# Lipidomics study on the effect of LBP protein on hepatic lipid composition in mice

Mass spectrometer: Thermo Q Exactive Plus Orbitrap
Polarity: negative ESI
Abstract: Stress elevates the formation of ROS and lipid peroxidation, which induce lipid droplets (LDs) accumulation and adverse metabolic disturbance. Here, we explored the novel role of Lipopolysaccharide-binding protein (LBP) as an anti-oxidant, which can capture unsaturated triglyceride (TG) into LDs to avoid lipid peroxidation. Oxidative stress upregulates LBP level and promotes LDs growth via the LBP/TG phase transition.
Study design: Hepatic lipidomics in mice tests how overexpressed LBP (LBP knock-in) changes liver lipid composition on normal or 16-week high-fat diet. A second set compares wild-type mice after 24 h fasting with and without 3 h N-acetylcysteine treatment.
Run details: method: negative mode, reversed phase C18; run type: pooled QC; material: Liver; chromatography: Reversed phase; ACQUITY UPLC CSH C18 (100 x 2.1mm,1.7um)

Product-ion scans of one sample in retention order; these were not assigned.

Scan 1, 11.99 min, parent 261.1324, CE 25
(125.095 410)
(126.904 80)
(128.908 30)
(187.096 999)
(205.120 32)
(214.924 67)
(233.104 32)
(243.099 34)
(261.133 450)

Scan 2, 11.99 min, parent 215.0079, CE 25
(215.008 999)
(215.047 5)
(215.057 10)

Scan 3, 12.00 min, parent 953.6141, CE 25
(110.933 35)
(112.984 999)
(168.043 59)
(180.971 96)
(274.183 38)
(757.619 134)
(885.542 98)

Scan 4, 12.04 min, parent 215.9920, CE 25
(144.007 24)
(157.861 5)
(215.992 999)

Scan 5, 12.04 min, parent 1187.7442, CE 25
(78.957 219)
(96.968 39)
(152.994 999)
(158.082 16)
(171.005 52)
(279.231 546)
(281.246 252)
(347.786 18)
(415.222 310)
(417.237 63)
(433.233 632)
(434.235 27)
(435.248 83)
(489.258 56)
(569.222 26)
(589.951 17)
(695.455 29)
(697.479 249)
(753.501 37)
(833.477 37)
(1131.599 17)
(1150.828 19)
(1187.741 345)

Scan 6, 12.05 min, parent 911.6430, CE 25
(112.984 999)
(122.103 23)
(202.029 24)
(224.819 30)
(285.860 27)
(403.725 27)
(410.243 27)
(442.733 25)
(513.510 25)
(783.636 176)

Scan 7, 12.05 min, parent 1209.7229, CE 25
(78.958 78)
(80.895 71)
(104.072 74)
(112.984 93)
(115.000 64)
(152.994 501)
(279.231 450)
(281.249 346)
(415.223 229)
(591.205 256)
(771.516 182)
(855.449 178)
(1209.725 999)

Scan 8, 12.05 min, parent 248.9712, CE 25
(112.984 999)
(136.908 35)
(154.972 13)
(180.911 139)
(180.971 14)
(248.971 967)

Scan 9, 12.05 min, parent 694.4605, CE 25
(126.903 999)
(226.683 10)
(301.529 17)

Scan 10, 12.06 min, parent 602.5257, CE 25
(98.251 651)
(107.265 646)
(115.264 566)
(168.029 999)
(234.678 857)
(236.616 713)
(301.542 810)
(410.068 711)

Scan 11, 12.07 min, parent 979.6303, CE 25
(112.984 999)
(117.015 33)
(127.099 35)
(180.972 69)
(235.185 35)
(276.911 37)
(783.630 163)

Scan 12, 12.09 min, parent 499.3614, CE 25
(77.963 68)
(125.095 932)
(144.887 75)
(158.977 126)
(174.953 74)
(187.096 515)
(194.094 73)
(226.966 87)
(227.246 74)
(243.123 503)
(255.231 999)
(261.132 521)
(265.032 68)
(282.113 72)
(294.887 156)
(499.364 380)

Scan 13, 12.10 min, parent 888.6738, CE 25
(89.023 348)
(101.023 221)
(112.984 187)
(119.033 340)
(126.903 241)
(219.984 152)
(305.671 140)
(314.946 136)
(329.248 193)
(410.902 151)
(436.379 999)
(576.483 145)
(820.589 194)
(842.670 931)

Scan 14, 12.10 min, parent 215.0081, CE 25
(214.959 7)
(215.008 999)
(215.057 7)
(215.127 6)

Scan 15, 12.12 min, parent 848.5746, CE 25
(112.853 22)
(128.917 17)
(168.042 26)
(230.143 33)
(279.230 42)
(287.273 23)
(330.231 21)
(331.217 40)
(331.262 999)
(448.320 34)
(466.330 107)
(599.724 22)
(684.315 19)
(780.585 546)
(787.652 23)
(788.628 60)

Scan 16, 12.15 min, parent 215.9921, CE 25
(144.007 21)
(157.862 5)
(215.992 999)

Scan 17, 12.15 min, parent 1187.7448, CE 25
(78.957 240)
(96.987 22)
(107.128 21)
(131.972 28)
(152.994 999)
(171.005 44)
(229.252 29)
(236.862 21)
(279.231 503)
(281.246 264)
(415.223 310)
(417.238 60)
(433.233 605)
(433.297 44)
(435.249 53)
(489.256 57)
(569.233 29)
(697.478 216)
(741.737 24)
(880.482 24)
(1187.744 354)

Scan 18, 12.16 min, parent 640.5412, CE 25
(87.637 680)
(87.646 954)
(87.652 801)
(126.206 806)
(144.882 877)
(229.243 999)
(310.818 749)

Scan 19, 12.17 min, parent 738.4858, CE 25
(126.903 999)
(144.897 11)
(150.897 12)
(255.231 31)
(303.231 89)
(575.072 11)
(655.378 11)
(738.497 15)

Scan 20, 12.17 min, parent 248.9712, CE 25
(112.984 999)
(136.908 29)
(154.972 10)
(180.911 131)
(180.972 15)
(198.921 11)
(229.291 15)
(248.971 797)

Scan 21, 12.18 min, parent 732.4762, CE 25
(110.926 11)
(126.903 999)
(255.230 42)
(269.246 30)
(283.262 21)
(297.278 13)

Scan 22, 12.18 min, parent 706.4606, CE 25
(126.903 999)

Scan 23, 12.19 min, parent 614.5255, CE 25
(83.567 799)
(90.991 735)
(104.366 870)
(143.771 863)
(156.641 793)
(205.156 764)
(228.374 998)
(301.537 999)
(302.485 734)

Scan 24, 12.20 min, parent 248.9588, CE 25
(112.984 999)
(136.908 34)
(180.910 134)
(180.971 13)

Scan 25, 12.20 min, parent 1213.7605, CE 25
(78.957 245)
(85.102 64)
(112.984 100)
(152.994 999)
(191.079 58)
(230.840 69)
(251.739 67)
(264.987 61)
(278.745 80)
(279.231 509)
(307.260 245)
(415.224 291)
(433.233 597)
(489.264 72)
(720.104 79)
(723.491 242)
(767.239 61)
(1213.756 305)

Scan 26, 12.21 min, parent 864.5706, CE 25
(140.032 77)
(227.250 219)
(281.246 307)
(283.263 220)
(305.246 999)
(309.279 345)
(311.293 313)
(333.277 616)
(724.578 77)
(728.559 333)
(796.580 808)

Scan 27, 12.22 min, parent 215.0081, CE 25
(214.946 5)
(214.959 5)
(215.008 999)
(215.047 7)
(215.056 8)

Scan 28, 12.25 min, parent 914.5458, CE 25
(112.984 116)
(126.903 40)
(259.242 45)
(303.231 999)
(370.791 31)
(474.330 44)
(492.342 149)
(778.571 685)
(846.556 67)

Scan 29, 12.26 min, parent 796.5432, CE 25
(78.957 17)
(110.936 16)
(126.903 58)
(130.833 14)
(140.010 36)
(196.036 33)
(229.097 28)
(281.211 35)
(281.246 952)
(283.262 337)
(305.246 355)
(309.277 169)
(311.294 108)
(333.231 26)
(333.278 999)
(333.325 20)
(446.299 31)
(464.309 69)
(480.304 56)
(728.409 29)
(728.555 395)

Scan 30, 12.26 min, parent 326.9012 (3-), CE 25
(91.314 38)
(102.947 139)
(116.504 34)
(116.628 35)
(117.546 38)
(139.465 31)
(146.937 999)
(153.577 34)
(159.567 33)
(160.694 32)
(170.389 34)
(174.953 50)
(190.926 757)
(217.783 39)
(223.323 32)
(229.319 65)
(239.706 33)

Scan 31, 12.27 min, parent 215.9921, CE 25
(144.007 20)
(215.992 999)

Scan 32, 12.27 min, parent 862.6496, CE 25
(89.023 126)
(110.938 132)
(281.248 154)
(303.230 836)
(311.289 120)
(338.312 162)
(645.232 123)
(778.569 310)
(802.617 562)
(804.582 160)
(826.670 480)
(862.653 999)

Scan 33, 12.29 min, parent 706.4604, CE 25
(90.577 28)
(126.903 999)
(301.545 107)

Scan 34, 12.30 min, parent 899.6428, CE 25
(91.960 16)
(96.958 76)
(112.984 999)
(121.835 18)
(126.903 30)
(164.946 18)
(257.885 19)
(290.115 19)
(406.488 19)
(475.583 17)
(559.531 20)
(771.635 150)
(816.711 22)
(833.649 23)

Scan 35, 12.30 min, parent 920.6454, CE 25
(96.958 36)
(104.952 28)
(112.984 28)
(121.894 22)
(634.276 29)
(920.645 999)

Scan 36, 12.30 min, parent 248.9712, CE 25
(110.931 9)
(111.073 9)
(112.984 899)
(136.908 26)
(154.972 11)
(180.911 110)
(180.970 15)
(195.765 11)
(248.971 999)

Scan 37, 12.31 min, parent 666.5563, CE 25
(79.757 318)
(86.189 267)
(154.447 284)
(156.431 343)
(169.345 311)
(207.445 328)
(225.544 311)
(301.554 999)

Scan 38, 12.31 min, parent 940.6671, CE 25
(95.915 56)
(112.918 54)
(112.984 999)
(126.904 64)
(144.898 74)
(329.249 78)
(332.768 52)
(641.786 58)
(786.659 60)
(804.588 94)

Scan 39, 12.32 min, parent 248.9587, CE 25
(75.940 11)
(112.984 999)
(136.908 16)
(180.896 17)
(180.911 126)
(244.857 12)

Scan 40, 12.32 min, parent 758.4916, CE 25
(126.903 999)
(281.246 101)
(295.262 32)
(297.276 34)
(304.196 15)
(618.251 17)
(755.669 16)
